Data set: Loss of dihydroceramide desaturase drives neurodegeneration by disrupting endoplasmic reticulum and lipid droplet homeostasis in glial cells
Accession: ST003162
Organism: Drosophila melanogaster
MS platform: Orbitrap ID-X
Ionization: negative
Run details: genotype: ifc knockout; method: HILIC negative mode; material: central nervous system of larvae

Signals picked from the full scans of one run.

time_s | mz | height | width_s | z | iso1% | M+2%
582 | 133.041 | 3.9e3 | 23 | - | - | -
582 | 137.940 | 2.9e3 | 19 | - | - | -
582 | 123.056 | 2.3e3 | 13 | - | - | -
582 | 122.036 | 2.3e3 | 27 | - | - | -
584 | 526.888 | 1.2e4 | 17 | - | - | -
584 | 93.001 | 6.4e3 | 13 | - | - | -
584 | 94.013 | 4.9e3 | 44 | - | - | -
584 | 129.019 | 2.6e3 | 10 | - | - | -
584 | 327.347 | 2.5e3 | 17 | - | - | -
586 | 135.945 | 8.9e3 | 27 | - | - | -
586 | 255.229 | 8.2e3 | 73 | - | - | -
586 | 93.019 | 4.7e3 | 33 | - | - | -
586 | 130.051 | 3.8e3 | 13 | - | - | -
586 | 125.036 | 3.4e3 | 13 | - | - | -
586 | 120.057 | 3.3e3 | 48 | - | - | -
586 | 148.052 | 2.9e3 | 29 | - | - | -
586 | 110.025 | 2.9e3 | 15 | - | - | -
586 | 374.879 | 2.3e3 | 15 | - | - | -
586 | 184.986 | 2.1e3 | 46 | - | - | -
586 | 131.035 | 2.1e3 | 100 | - | - | -
586 | 151.051 | 2.1e3 | 81 | - | - | -
588 | 96.970 | 2.6e4 | 15 | - | - | -
588 | 159.031 | 3.2e3 | 71 | - | - | -
588 | 108.020 | 2.6e3 | 8 | - | - | -
588 | 162.031 | 2.5e3 | 17 | - | - | -
590 | 125.900 | 4.5e3 | 29 | - | - | -
590 | 107.934 | 3.8e3 | 33 | - | - | -
590 | 76.970 | 3.2e3 | 13 | - | - | -
590 | 130.931 | 2.0e3 | 52 | - | - | -
592 | 107.025 | 6.0e3 | 135 | - | - | -
592 | 144.975 | 4.5e3 | 17 | - | - | -
592 | 133.041 | 3.7e3 | 13 | - | - | -
592 | 100.040 | 2.8e3 | 48 | - | - | -
592 | 93.035 | 2.7e3 | 21 | - | - | -
594 | 90.010 | 1.7e4 | 299 | - | - | -
594 | 176.961 | 7.3e3 | 42 | - | - | -
594 | 114.056 | 5.2e3 | 21 | - | - | -
594 | 74.994 | 3.7e3 | 23 | - | - | -
594 | 116.934 | 3.2e3 | 15 | - | - | -
594 | 144.057 | 3.0e3 | 44 | - | - | -
594 | 106.965 | 2.1e3 | 15 | - | - | -
596 | 134.047 | 9.2e3 | 119 | - | - | -
596 | 126.903 | 8.3e3 | 13 | - | - | -
596 | 80.965 | 8.1e3 | 150 | - | - | -
596 | 196.976 | 5.8e3 | 19 | - | - | -
596 | 372.890 | 4.8e3 | 109 | - | - | -
596 | 142.051 | 4.7e3 | 31 | - | - | -
596 | 392.877 | 3.2e3 | 92 | - | - | -
596 | 164.072 | 2.9e3 | 63 | - | - | -
596 | 162.982 | 2.7e3 | 77 | - | - | -
596 | 115.040 | 2.5e3 | 17 | - | - | -
596 | 214.933 | 2.4e3 | 60 | - | - | -
596 | 155.046 | 2.3e3 | 13 | - | - | -
596 | 115.051 | 2.1e3 | 13 | - | - | -
598 | 86.975 | 2.3e4 | 10 | - | - | -
598 | 317.860 | 4.6e3 | 56 | - | - | -
598 | 76.970 | 3.9e3 | 35 | - | - | -
598 | 724.834 | 3.6e3 | 101 | - | - | -
598 | 106.041 | 3.2e3 | 15 | - | - | -
598 | 143.108 | 2.4e3 | 102 | - | - | -
598 | 107.050 | 2.1e3 | 58 | - | - | -
600 | 135.045 | 7.8e3 | 94 | 1 | 13 | -
600 | 158.950 | 4.6e3 | 19 | - | - | -
600 | 138.031 | 4.1e3 | 35 | - | - | -
600 | 144.975 | 3.9e3 | 10 | - | - | -
600 | 178.915 | 3.2e3 | 23 | - | - | -
600 | 129.056 | 3.1e3 | 12 | - | - | -
600 | 283.259 | 2.9e3 | 50 | - | - | -
600 | 154.026 | 2.9e3 | 38 | - | - | -
600 | 570.850 | 2.8e3 | 58 | - | - | -
600 | 112.040 | 2.8e3 | 42 | - | - | -
600 | 132.057 | 2.4e3 | 13 | - | - | -
600 | 165.030 | 2.1e3 | 42 | - | - | -
600 | 99.926 | 2.0e3 | 13 | - | - | -
602 | 112.985 | 2.6e4 | 36 | - | - | -
602 | 96.969 | 4.5e3 | 13 | - | - | -
602 | 109.041 | 4.3e3 | 19 | - | - | -
602 | 139.007 | 4.3e3 | 8 | - | - | -
602 | 328.340 | 4.1e3 | 21 | - | - | -
602 | 110.025 | 2.4e3 | 10 | - | - | -
602 | 141.030 | 2.2e3 | 19 | - | - | -
604 | 166.054 | 1.8e4 | 116 | - | - | -
604 | 336.845 | 1.1e4 | 23 | - | - | -
604 | 116.025 | 5.0e3 | 73 | - | - | -
604 | 125.900 | 4.8e3 | 33 | - | - | -
604 | 326.846 | 4.5e3 | 29 | - | - | -
604 | 118.041 | 4.0e3 | 31 | - | - | -
604 | 102.020 | 3.9e3 | 25 | - | - | -
604 | 137.036 | 3.5e3 | 17 | - | - | -
604 | 125.036 | 3.5e3 | 15 | - | - | -
604 | 108.020 | 3.3e3 | 23 | - | - | -
604 | 85.029 | 3.2e3 | 31 | - | - | -
604 | 94.030 | 2.8e3 | 27 | - | - | -
604 | 116.934 | 2.8e3 | 12 | - | - | -
604 | 415.822 | 2.6e3 | 19 | - | - | -
604 | 160.025 | 2.4e3 | 54 | - | - | -
605 | 141.021 | 1.2e4 | 295 | - | - | -
605 | 86.974 | 5.2e3 | 15 | - | - | -
605 | 327.342 | 3.9e3 | 25 | - | - | -
605 | 218.224 | 3.4e3 | 19 | - | - | -
605 | 358.838 | 3.1e3 | 29 | - | - | -
605 | 328.838 | 3.1e3 | 27 | - | - | -
605 | 136.040 | 2.7e3 | 19 | - | - | -
605 | 147.030 | 2.4e3 | 13 | - | - | -
605 | 129.038 | 2.2e3 | 12 | - | - | -
609 | 174.953 | 1.8e4 | 29 | - | - | -
609 | 114.936 | 6.6e3 | 15 | - | - | -
609 | 88.004 | 4.7e3 | 35 | - | - | -
609 | 144.975 | 4.5e3 | 10 | - | - | -
609 | 124.040 | 3.3e3 | 10 | - | - | -
609 | 86.025 | 2.9e3 | 23 | - | - | -
609 | 93.035 | 2.7e3 | 25 | - | - | -
609 | 154.942 | 2.6e3 | 44 | - | - | -
609 | 103.015 | 2.3e3 | 25 | - | - | -
609 | 170.997 | 2.3e3 | 65 | - | - | -
609 | 106.965 | 2.2e3 | 15 | - | - | -
611 | 93.008 | 2.4e4 | 6 | - | - | -
611 | 98.025 | 2.3e4 | 21 | - | - | -
611 | 74.025 | 2.2e4 | 208 | - | - | -
611 | 157.123 | 4.9e3 | 35 | - | - | -
611 | 106.041 | 4.1e3 | 12 | - | - | -
611 | 130.051 | 3.7e3 | 31 | - | - | -
611 | 117.020 | 3.2e3 | 17 | - | - | -
611 | 148.052 | 2.8e3 | 23 | - | - | -
611 | 98.967 | 2.7e3 | 13 | - | - | -
611 | 157.087 | 2.5e3 | 100 | - | - | -
611 | 335.848 | 2.0e3 | 33 | - | - | -
613 | 82.030 | 1.3e4 | 298 | - | - | -
613 | 92.025 | 8.9e3 | 303 | - | - | -
613 | 133.041 | 4.2e3 | 29 | - | - | -
613 | 181.052 | 3.7e3 | 160 | - | - | -
613 | 110.025 | 2.8e3 | 25 | - | - | -
613 | 115.051 | 2.1e3 | 12 | - | - | -
613 | 162.031 | 2.0e3 | 19 | - | - | -
613 | 171.031 | 2.0e3 | 148 | - | - | -
615 | 86.975 | 2.1e4 | 10 | - | - | -
615 | 144.020 | 3.0e3 | 44 | - | - | -
615 | 81.046 | 3.0e3 | 12 | - | - | -
615 | 86.025 | 2.7e3 | 21 | - | - | -
615 | 139.051 | 2.7e3 | 44 | - | - | -
617 | 112.040 | 2.7e3 | 17 | - | - | -
617 | 103.015 | 2.6e3 | 13 | - | - | -
617 | 105.046 | 2.3e3 | 17 | - | - | -
619 | 83.025 | 2.4e4 | 40 | 1 | 4 | 13
619 | 158.925 | 5.9e3 | 10 | - | - | -
619 | 173.495 | 4.5e3 | 62 | - | - | -
619 | 96.977 | 4.4e3 | 139 | - | - | -
619 | 109.041 | 4.3e3 | 17 | - | - | -
619 | 157.949 | 4.0e3 | 33 | - | - | -
619 | 107.934 | 3.5e3 | 19 | - | - | -
619 | 123.056 | 3.1e3 | 12 | - | - | -
619 | 116.934 | 3.1e3 | 10 | - | - | -
619 | 112.004 | 3.0e3 | 29 | - | - | -
619 | 99.926 | 2.8e3 | 21 | - | - | -
619 | 122.025 | 2.2e3 | 27 | - | - | -
621 | 238.888 | 1.1e4 | 10 | - | - | -
621 | 148.040 | 1.1e4 | 299 | - | - | -
621 | 142.051 | 4.3e3 | 15 | - | - | -
621 | 117.019 | 4.1e3 | 33 | - | - | -
621 | 238.886 | 2.5e3 | 15 | - | - | -
621 | 94.030 | 2.5e3 | 17 | - | - | -
623 | 118.942 | 1.5e4 | 13 | - | - | -
623 | 118.041 | 3.3e3 | 8 | - | - | -
623 | 125.036 | 3.2e3 | 19 | - | - | -
623 | 118.941 | 3.1e3 | 13 | - | - | -
623 | 141.030 | 3.0e3 | 25 | - | - | -
623 | 187.097 | 2.1e3 | 31 | - | - | -
623 | 196.867 | 2.0e3 | 77 | - | - | -
625 | 98.025 | 2.3e4 | 12 | - | - | -
625 | 126.903 | 8.1e3 | 6 | - | - | -
625 | 175.960 | 4.4e3 | 12 | - | - | -
625 | 116.934 | 3.3e3 | 19 | - | - | -
625 | 147.030 | 2.7e3 | 17 | - | - | -
627 | 96.970 | 2.1e4 | 10 | - | - | -
627 | 125.900 | 5.4e3 | 38 | - | - | -
627 | 142.051 | 4.8e3 | 25 | - | - | -
627 | 130.051 | 3.5e3 | 10 | - | - | -
627 | 127.051 | 3.2e3 | 50 | - | - | -
627 | 724.834 | 2.8e3 | 44 | - | - | -
627 | 136.040 | 2.6e3 | 17 | - | - | -
629 | 91.030 | 2.0e4 | 14 | - | - | -
629 | 98.024 | 4.2e3 | 10 | - | - | -
629 | 87.045 | 3.0e3 | 12 | - | - | -
629 | 74.994 | 2.9e3 | 17 | - | - | -
629 | 98.967 | 2.5e3 | 27 | - | - | -
630 | 114.936 | 6.5e3 | 19 | - | - | -
630 | 95.980 | 6.1e3 | 144 | - | - | -
630 | 96.009 | 4.3e3 | 19 | - | - | -
630 | 105.046 | 2.6e3 | 10 | - | - | -
630 | 218.899 | 2.4e3 | 15 | - | - | -
632 | 83.025 | 2.5e4 | 13 | - | - | -
632 | 93.019 | 4.6e3 | 15 | - | - | -
632 | 109.041 | 3.7e3 | 8 | - | - | -
632 | 342.316 | 3.1e3 | 25 | - | - | -
632 | 110.025 | 3.0e3 | 19 | - | - | -
632 | 162.031 | 2.8e3 | 21 | - | - | -
632 | 171.103 | 2.8e3 | 25 | - | - | -
632 | 147.030 | 2.7e3 | 10 | - | - | -
632 | 154.026 | 2.2e3 | 15 | - | - | -
634 | 144.975 | 5.5e3 | 23 | - | - | -
634 | 91.020 | 4.6e3 | 12 | - | - | -
634 | 157.123 | 4.3e3 | 13 | - | - | -
634 | 75.009 | 4.3e3 | 126 | - | - | -
634 | 102.056 | 4.1e3 | 58 | - | - | -
634 | 137.036 | 3.5e3 | 35 | - | - | -
634 | 155.046 | 3.1e3 | 42 | - | - | -
634 | 111.056 | 2.9e3 | 15 | - | - | -
634 | 570.850 | 2.9e3 | 35 | - | - | -
634 | 194.869 | 2.5e3 | 56 | - | - | -
634 | 392.877 | 2.2e3 | 50 | - | - | -
636 | 86.975 | 2.1e4 | 19 | - | - | -
636 | 96.970 | 2.0e4 | 62 | - | - | -
636 | 548.868 | 8.1e3 | 44 | - | - | -
636 | 116.072 | 7.8e3 | 304 | - | - | -
636 | 102.020 | 3.4e3 | 15 | - | - | -
636 | 129.019 | 3.2e3 | 52 | - | - | -
636 | 136.040 | 3.1e3 | 10 | - | - | -
636 | 139.051 | 2.7e3 | 17 | - | - | -
636 | 374.879 | 2.7e3 | 100 | - | - | -
636 | 141.030 | 2.5e3 | 12 | - | - | -
636 | 122.036 | 2.3e3 | 19 | - | - | -
636 | 112.040 | 2.3e3 | 10 | - | - | -
636 | 156.057 | 2.3e3 | 40 | - | - | -
636 | 107.050 | 2.1e3 | 19 | - | - | -
638 | 106.041 | 4.0e3 | 25 | - | - | -
638 | 76.970 | 3.9e3 | 35 | - | - | -
638 | 124.040 | 3.7e3 | 25 | - | - | -
638 | 146.036 | 2.3e3 | 71 | - | - | -
638 | 200.953 | 2.2e3 | 21 | - | - | -
638 | 81.046 | 2.1e3 | 19 | - | - | -
640 | 98.025 | 2.3e4 | 10 | - | - | -
640 | 91.030 | 2.1e4 | 13 | - | - | -
640 | 173.494 | 4.4e3 | 12 | - | - | -
640 | 107.934 | 4.1e3 | 15 | - | - | -
640 | 86.025 | 3.4e3 | 33 | - | - | -
640 | 120.057 | 3.3e3 | 12 | - | - | -
640 | 157.087 | 2.5e3 | 12 | - | - | -
640 | 105.046 | 2.4e3 | 12 | - | - | -
640 | 115.051 | 2.3e3 | 35 | - | - | -
642 | 159.031 | 4.4e3 | 35 | - | - | -
642 | 145.098 | 3.6e3 | 19 | - | - | -
642 | 125.036 | 3.4e3 | 12 | - | - | -
642 | 108.020 | 3.3e3 | 42 | - | - | -
642 | 142.041 | 3.1e3 | 19 | - | - | -
642 | 115.040 | 2.7e3 | 13 | - | - | -
644 | 93.008 | 3.9e3 | 12 | - | - | -
644 | 144.057 | 3.0e3 | 19 | - | - | -
646 | 131.081 | 9.7e3 | 8 | - | - | -
646 | 138.031 | 4.7e3 | 25 | - | - | -
646 | 130.051 | 3.9e3 | 15 | - | - | -
646 | 136.052 | 3.6e3 | 104 | - | - | -
646 | 156.077 | 3.1e3 | 10 | - | - | -
646 | 129.056 | 2.9e3 | 29 | - | - | -
646 | 144.020 | 2.9e3 | 12 | - | - | -
646 | 123.056 | 2.8e3 | 31 | - | - | -
646 | 143.035 | 2.8e3 | 58 | - | - | -
646 | 317.861 | 2.6e3 | 62 | - | - | -
646 | 154.026 | 2.4e3 | 15 | - | - | -
646 | 212.835 | 2.1e3 | 62 | - | - | -
648 | 86.975 | 2.0e4 | 31 | - | - | -
648 | 173.102 | 1.8e4 | 8 | - | - | -
648 | 93.019 | 5.2e3 | 23 | - | - | -
648 | 157.123 | 4.5e3 | 33 | - | - | -
648 | 102.056 | 3.7e3 | 12 | - | - | -
648 | 136.040 | 2.7e3 | 17 | - | - | -
648 | 93.035 | 2.6e3 | 19 | - | - | -
648 | 146.036 | 2.3e3 | 81 | - | - | -
650 | 121.041 | 1.0e4 | 309 | - | - | -
650 | 191.020 | 7.4e3 | 33 | 1 | 13 | -
650 | 176.961 | 5.4e3 | 21 | - | - | -
650 | 114.056 | 5.3e3 | 46 | - | - | -
650 | 326.846 | 3.4e3 | 35 | 2 | 57 | -
650 | 120.057 | 3.3e3 | 10 | - | - | -
650 | 147.030 | 3.1e3 | 21 | - | - | -
650 | 162.031 | 3.1e3 | 17 | - | - | -
650 | 171.103 | 2.9e3 | 48 | - | - | -
650 | 174.101 | 2.5e3 | 15 | - | - | -
650 | 170.036 | 2.1e3 | 81 | - | - | -
650 | 277.129 | 2.0e3 | 48 | - | - | -
652 | 83.025 | 2.5e4 | 15 | 1 | 5 | -
652 | 91.030 | 2.1e4 | 25 | - | - | -
652 | 525.033 | 7.3e3 | 21 | - | - | -
652 | 121.029 | 6.7e3 | 73 | - | - | -
652 | 83.024 | 6.0e3 | 39 | - | - | -
652 | 178.060 | 5.5e3 | 15 | - | - | -
652 | 130.051 | 4.0e3 | 10 | - | - | -
652 | 171.068 | 3.9e3 | 109 | - | - | -
652 | 106.041 | 3.8e3 | 15 | - | - | -
652 | 547.017 | 3.6e3 | 23 | - | - | -
652 | 132.086 | 3.5e3 | 10 | - | - | -
652 | 158.036 | 3.5e3 | 25 | - | - | -
652 | 164.072 | 3.4e3 | 15 | - | - | -
652 | 118.041 | 3.3e3 | 23 | - | - | -
652 | 111.056 | 3.2e3 | 12 | - | - | -
652 | 116.934 | 3.1e3 | 17 | - | - | -
652 | 155.046 | 3.0e3 | 25 | - | - | -
652 | 141.030 | 3.0e3 | 35 | - | - | -
652 | 142.041 | 2.9e3 | 27 | - | - | -
652 | 700.995 | 2.7e3 | 23 | - | - | -
652 | 214.833 | 2.3e3 | 81 | - | - | -
652 | 523.182 | 2.3e3 | 19 | - | - | -
652 | 81.046 | 2.0e3 | 12 | - | - | -
654 | 157.052 | 9.7e3 | 25 | - | - | -
654 | 125.900 | 4.8e3 | 40 | - | - | -
654 | 138.935 | 2.9e3 | 14 | - | - | -
654 | 722.973 | 2.4e3 | 23 | - | - | -
654 | 127.897 | 2.0e3 | 75 | - | - | -
655 | 173.102 | 2.5e4 | 19 | - | - | -
655 | 701.000 | 3.5e3 | 17 | - | - | -
655 | 103.015 | 2.6e3 | 33 | - | - | -
655 | 158.925 | 2.4e3 | 8 | - | - | -
655 | 107.050 | 2.0e3 | 17 | - | - | -
657 | 83.025 | 2.4e4 | 12 | - | - | -
657 | 114.020 | 8.5e3 | 295 | - | - | -
657 | 101.024 | 7.8e3 | 289 | - | - | -
657 | 156.078 | 6.0e3 | 17 | - | - | -
657 | 94.013 | 4.5e3 | 62 | - | - | -
657 | 86.974 | 4.1e3 | 29 | - | - | -
657 | 318.858 | 4.0e3 | 10 | - | - | -
657 | 85.029 | 3.9e3 | 33 | - | - | -
657 | 195.086 | 3.4e3 | 23 | - | - | -
657 | 125.036 | 3.2e3 | 10 | - | - | -
657 | 158.950 | 3.2e3 | 15 | - | - | -
657 | 139.051 | 2.7e3 | 37 | - | - | -
657 | 112.004 | 2.7e3 | 12 | - | - | -
657 | 187.097 | 2.1e3 | 37 | - | - | -
657 | 165.031 | 2.0e3 | 54 | - | - | -
659 | 98.025 | 2.2e4 | 14 | - | - | -
659 | 68.014 | 1.4e4 | 132 | - | - | -
659 | 112.052 | 5.8e3 | 148 | - | - | -
659 | 371.050 | 5.5e3 | 23 | - | - | -
659 | 142.051 | 4.8e3 | 25 | - | - | -
659 | 107.934 | 4.7e3 | 25 | - | - | -
659 | 159.031 | 4.5e3 | 8 | - | - | -
659 | 97.040 | 4.1e3 | 6 | - | - | -
659 | 102.056 | 4.1e3 | 19 | - | - | -
659 | 117.019 | 3.7e3 | 12 | - | - | -
659 | 110.025 | 3.3e3 | 17 | - | - | -
659 | 722.982 | 3.1e3 | 12 | - | - | -
659 | 144.020 | 3.0e3 | 13 | - | - | -
659 | 87.045 | 2.8e3 | 14 | - | - | -
659 | 122.025 | 2.4e3 | 39 | - | - | -
659 | 157.087 | 2.1e3 | 64 | - | - | -
661 | 124.040 | 3.3e3 | 21 | - | - | -
661 | 144.057 | 3.1e3 | 21 | - | - | -
661 | 116.934 | 3.0e3 | 10 | - | - | -
661 | 105.046 | 2.6e3 | 17 | - | - | -
663 | 162.031 | 3.4e3 | 41 | - | - | -
663 | 115.051 | 2.8e3 | 21 | - | - | -
665 | 106.041 | 4.5e3 | 17 | - | - | -
665 | 96.009 | 4.4e3 | 57 | - | - | -
665 | 125.036 | 4.1e3 | 23 | - | - | -
665 | 99.926 | 2.9e3 | 19 | - | - | -
665 | 98.967 | 2.7e3 | 35 | - | - | -
667 | 117.019 | 3.5e3 | 10 | - | - | -
667 | 81.046 | 2.3e3 | 19 | - | - | -
669 | 88.004 | 4.1e3 | 52 | - | - | -
669 | 135.945 | 3.3e3 | 10 | - | - | -
669 | 94.993 | 3.1e3 | 10 | - | - | -
669 | 122.025 | 2.4e3 | 10 | - | - | -
671 | 196.936 | 4.4e3 | 44 | - | - | -
671 | 102.020 | 3.9e3 | 21 | - | - | -
671 | 175.960 | 3.8e3 | 12 | - | - | -
671 | 94.979 | 3.5e3 | 8 | - | - | -
671 | 120.057 | 3.4e3 | 35 | - | - | -
671 | 154.942 | 3.3e3 | 58 | - | - | -
671 | 111.056 | 3.2e3 | 10 | - | - | -
671 | 86.025 | 2.8e3 | 17 | - | - | -
673 | 98.025 | 2.6e4 | 14 | - | - | -
673 | 114.936 | 7.7e3 | 21 | - | - | -
673 | 133.041 | 3.8e3 | 14 | - | - | -
673 | 112.040 | 3.0e3 | 39 | - | - | -
673 | 147.030 | 2.8e3 | 21 | - | - | -
673 | 155.046 | 2.7e3 | 14 | - | - | -
673 | 153.031 | 2.6e3 | 42 | - | - | -
673 | 156.057 | 2.6e3 | 31 | - | - | -
673 | 139.007 | 2.5e3 | 21 | - | - | -
673 | 122.036 | 2.4e3 | 42 | - | - | -
673 | 99.926 | 2.4e3 | 14 | - | - | -
673 | 135.056 | 2.1e3 | 62 | - | - | -
673 | 146.025 | 2.1e3 | 25 | - | - | -
673 | 156.041 | 2.0e3 | 19 | - | - | -
675 | 173.495 | 4.5e3 | 27 | - | - | -
675 | 138.031 | 4.5e3 | 27 | - | - | -
675 | 148.052 | 3.6e3 | 27 | - | - | -
675 | 74.993 | 2.7e3 | 12 | - | - | -
677 | 548.868 | 7.6e3 | 25 | - | - | -
677 | 111.020 | 5.3e3 | 31 | - | - | -
677 | 94.992 | 3.4e3 | 19 | - | - | -
677 | 112.004 | 3.2e3 | 10 | - | - | -
677 | 124.040 | 3.1e3 | 19 | - | - | -
677 | 129.019 | 3.0e3 | 21 | - | - | -
677 | 173.047 | 2.2e3 | 44 | - | - | -
677 | 150.056 | 2.1e3 | 52 | - | - | -
679 | 372.903 | 1.4e4 | 27 | - | - | -
679 | 157.052 | 1.0e4 | 16 | 1 | 12 | -
679 | 135.045 | 8.9e3 | 90 | 1 | 11 | -
679 | 142.051 | 5.1e3 | 27 | - | - | -
679 | 88.004 | 4.7e3 | 32 | - | - | -
679 | 137.036 | 3.7e3 | 37 | - | - | -
